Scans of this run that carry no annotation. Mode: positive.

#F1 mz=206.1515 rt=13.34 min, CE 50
• 58.0650; 79
• 72.0929; 61
• 84.0811; 75
• 206.1519; 100

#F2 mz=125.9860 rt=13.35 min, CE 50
• 75.9975; 20
• 82.8909; 22
• 84.9598; 32
• 94.0688; 23
• 108.0442; 100

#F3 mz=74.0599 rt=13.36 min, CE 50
• 46.0650; 100
• 74.0603; 7

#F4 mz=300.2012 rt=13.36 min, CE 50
• 72.0877; 83
• 79.9896; 100
• 95.2671; 84
• 177.2133; 95

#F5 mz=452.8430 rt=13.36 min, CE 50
• 108.0005; 56
• 161.2021; 49
• 256.8900; 100
• 442.9957; 53

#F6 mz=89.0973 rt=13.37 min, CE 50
• 54.1918; 5
• 59.0595; 10
• 61.4974; 4
• 72.0812; 4
• 89.0975; 100

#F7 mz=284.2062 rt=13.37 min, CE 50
• 67.7466; 83
• 83.8495; 69
• 160.4012; 76
• 199.1806; 86
• 259.4418; 100

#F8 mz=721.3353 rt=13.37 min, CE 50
• 84.0808; 100
• 86.0965; 69
• 110.0715; 99
• 466.4219; 44

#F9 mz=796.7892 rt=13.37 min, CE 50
• 402.4536; 79
• 413.9482; 100
• 428.9650; 84
• 431.4143; 84
• 457.8022; 90
• 463.1131; 81
• 463.7670; 81
• 484.9353; 76
• 518.5305; 83
• 586.9627; 80
• 675.0475; 86
• 729.5318; 76
• 730.1625; 92
• 767.4626; 88

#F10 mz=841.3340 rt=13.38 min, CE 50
• 405.2242; 100
• 693.8977; 99

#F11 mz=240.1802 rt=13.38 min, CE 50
• 53.6695; 96
• 80.4221; 86
• 86.6838; 100
• 92.9399; 99
• 115.6973; 95
• 141.1221; 100
• 185.7221; 93

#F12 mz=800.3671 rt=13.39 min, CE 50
• 94.6668; 46
• 110.0710; 100
• 170.5573; 37
• 439.4433; 44

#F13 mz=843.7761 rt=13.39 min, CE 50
• 412.2061; 100
• 439.8874; 99

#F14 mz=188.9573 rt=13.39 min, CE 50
• 51.0765; 66
• 53.6005; 56
• 56.6862; 61
• 102.4586; 66
• 106.9047; 100
• 112.1340; 58

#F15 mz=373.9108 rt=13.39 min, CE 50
• 66.9442; 70
• 73.0958; 63
• 101.0065; 66
• 136.9313; 100
• 247.0455; 88
• 252.9170; 81
• 309.8376; 70

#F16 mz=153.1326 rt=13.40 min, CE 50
• 89.0975; 100
• 136.1064; 24
• 153.1327; 4

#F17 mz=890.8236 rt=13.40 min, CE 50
• 654.3572; 100
• 767.4476; 85
• 888.4588; 54

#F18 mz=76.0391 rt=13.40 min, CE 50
• 76.0390; 100

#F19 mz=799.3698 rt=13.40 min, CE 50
• 626.9132; 100
• 764.9763; 98

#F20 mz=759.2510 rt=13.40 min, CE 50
• 84.0805; 69
• 86.0966; 62
• 110.0716; 100
• 120.0808; 49
• 160.1086; 30
• 195.8978; 31
• 415.8897; 29
• 683.7461; 28

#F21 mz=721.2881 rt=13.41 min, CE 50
• 86.0148; 56
• 110.0712; 100
• 216.0845; 56
• 625.8535; 55

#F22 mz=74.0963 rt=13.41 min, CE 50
• 46.0651; 11
• 74.0964; 100

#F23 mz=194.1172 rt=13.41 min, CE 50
• 58.0651; 33
• 107.0491; 23
• 126.9361; 7
• 135.0439; 100
• 194.1173; 62

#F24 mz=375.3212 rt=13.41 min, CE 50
• 58.2038; 93
• 66.4482; 92
• 112.3284; 92
• 114.2292; 94
• 114.3937; 99
• 161.3544; 100
• 185.4067; 91
• 296.2464; 93
• 332.5789; 96

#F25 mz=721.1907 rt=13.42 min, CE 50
• 86.0966; 37
• 104.0974; 32
• 110.0714; 100
• 120.0810; 58
• 132.1015; 36
• 193.1839; 36
• 536.0244; 32
• 550.4438; 31
• 667.9145; 33

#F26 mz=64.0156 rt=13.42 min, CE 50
• 41.5903; 100
• 57.0744; 88

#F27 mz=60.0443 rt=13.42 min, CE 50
• 42.0338; 2
• 43.0178; 35
• 60.0443; 100

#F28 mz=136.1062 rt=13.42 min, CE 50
• 89.0975; 100
• 136.1060; 31

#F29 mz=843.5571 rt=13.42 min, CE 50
• 843.8395; 98
• 1468.7677; 100

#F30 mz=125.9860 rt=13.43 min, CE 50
• 40.8585; 33
• 42.7717; 30
• 50.8712; 27
• 52.9158; 30
• 108.0445; 100

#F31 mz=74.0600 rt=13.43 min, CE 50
• 46.0651; 100
• 74.0600; 6

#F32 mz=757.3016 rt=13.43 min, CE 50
• 424.7361; 97
• 428.6495; 100
• 431.6570; 90
• 454.1091; 79
• 479.2924; 76
• 488.5424; 81
• 532.6921; 85
• 564.4370; 89
• 568.7696; 89
• 582.1877; 95
• 675.0113; 96
• 708.2982; 81
• 716.8411; 80
• 735.9599; 100

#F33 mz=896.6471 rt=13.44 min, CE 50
• 1240.6133; 92
• 1817.1604; 89
• 2971.3127; 100

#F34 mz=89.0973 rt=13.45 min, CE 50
• 55.7563; 3
• 59.0594; 9
• 62.0205; 3
• 82.3493; 3
• 89.0975; 100

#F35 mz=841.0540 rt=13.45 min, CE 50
• 527.7904; 69
• 554.2996; 91
• 654.3482; 83
• 807.5657; 100

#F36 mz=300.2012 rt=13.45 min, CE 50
• 56.1672; 88
• 78.7922; 88
• 92.9893; 82
• 117.3805; 100
• 119.3812; 78
• 161.0473; 94
• 162.4487; 95
• 209.4553; 92
• 213.4181; 81
• 241.4789; 94

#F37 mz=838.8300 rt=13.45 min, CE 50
• 110.3818; 89
• 471.6783; 100
• 479.0925; 88

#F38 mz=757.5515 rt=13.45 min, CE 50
• 822.1844; 82
• 841.7972; 75
• 928.6071; 75
• 1936.3380; 79
• 3525.2300; 100

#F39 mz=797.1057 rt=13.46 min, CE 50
• 609.4978; 65
• 654.3654; 100

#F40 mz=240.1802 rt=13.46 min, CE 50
• 50.3691; 98
• 83.1655; 100
• 84.5320; 96
• 96.8790; 98
• 101.6282; 92
• 104.8914; 98
• 127.7542; 98

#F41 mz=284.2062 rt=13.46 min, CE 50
• 59.7060; 86
• 63.4302; 85
• 97.4861; 77
• 133.4738; 84
• 191.6798; 95
• 194.7692; 100
• 222.5440; 82

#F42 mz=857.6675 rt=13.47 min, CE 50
• 110.0715; 100
• 129.1022; 60
• 172.8986; 37
• 185.0347; 39
• 189.0789; 33
• 483.3408; 43
• 550.5494; 43
• 630.0085; 39
• 853.5430; 42

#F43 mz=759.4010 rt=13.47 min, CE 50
• 84.0806; 39
• 86.0961; 48
• 95.0602; 22
• 110.0713; 100

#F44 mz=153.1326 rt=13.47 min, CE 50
• 89.0974; 100
• 136.1062; 25
• 153.1344; 6

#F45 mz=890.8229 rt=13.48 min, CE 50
• 749.4236; 47
• 753.8011; 47
• 767.4446; 100
• 886.4508; 55
• 887.4119; 56

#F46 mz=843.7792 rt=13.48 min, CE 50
• 426.1796; 100
• 698.6466; 86
• 758.0314; 99

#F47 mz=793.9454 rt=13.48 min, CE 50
• 89.4324; 100
• 115.2771; 94
• 117.4125; 94
• 182.5483; 92
• 202.2288; 87
• 236.2349; 85

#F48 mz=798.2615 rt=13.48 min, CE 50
• 84.0805; 49
• 86.0964; 43
• 110.0717; 100
• 120.0803; 47
• 141.8348; 33
• 569.9025; 29

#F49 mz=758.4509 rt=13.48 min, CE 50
• 110.0714; 100
• 128.1365; 51
• 162.1477; 59
• 219.0275; 53
• 520.5589; 66

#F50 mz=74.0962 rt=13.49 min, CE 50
• 46.0650; 11
• 74.0964; 100

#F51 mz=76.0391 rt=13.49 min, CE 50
• 47.6501; 100

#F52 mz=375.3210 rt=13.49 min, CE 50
• 51.9457; 82
• 56.7998; 77
• 69.5869; 92
• 78.0091; 90
• 86.3645; 74
• 94.3435; 79
• 107.4034; 100
• 148.2574; 83
• 209.1319; 81

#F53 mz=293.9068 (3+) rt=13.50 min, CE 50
• 94.9642; 73
• 100.0412; 81
• 134.1476; 77
• 136.6140; 83
• 270.8908; 100
• 285.3714; 91
• 364.4901; 80
• 728.3512; 98

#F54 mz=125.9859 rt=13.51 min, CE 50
• 44.5672; 18
• 91.9089; 23
• 96.1880; 20
• 108.0445; 100

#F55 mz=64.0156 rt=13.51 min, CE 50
• 40.1953; 100
• 43.3286; 82
• 44.0677; 87
• 44.5961; 95
• 47.8987; 93
• 48.1407; 83
• 48.6912; 93
• 53.6014; 86
• 54.2254; 82
• 54.8005; 98
• 58.3646; 83
• 61.2633; 98
• 61.9881; 85
• 62.1861; 100

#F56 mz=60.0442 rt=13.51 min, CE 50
• 42.0337; 2
• 43.0178; 38
• 60.0443; 100

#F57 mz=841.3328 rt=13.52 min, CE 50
• 540.7523; 32
• 654.3578; 100
• 676.3829; 31
• 749.4463; 39
• 767.4442; 85
• 768.4482; 36
• 806.4393; 36

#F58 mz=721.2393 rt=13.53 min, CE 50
• 84.0806; 63
• 86.0963; 91
• 110.0713; 100
• 120.0806; 42
• 221.9907; 34
• 427.7713; 33
• 715.8730; 32

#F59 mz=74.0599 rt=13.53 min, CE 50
• 46.0650; 100
• 74.0602; 7

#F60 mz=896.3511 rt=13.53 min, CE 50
• 610.7655; 100

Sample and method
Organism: Homo sapiens (uninfected)
MS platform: Thermo Orbitrap Exploris 240
Treatment: vehicle (DMSO)
Health: uninfected
Time: 12 h
Material: red blood cells
This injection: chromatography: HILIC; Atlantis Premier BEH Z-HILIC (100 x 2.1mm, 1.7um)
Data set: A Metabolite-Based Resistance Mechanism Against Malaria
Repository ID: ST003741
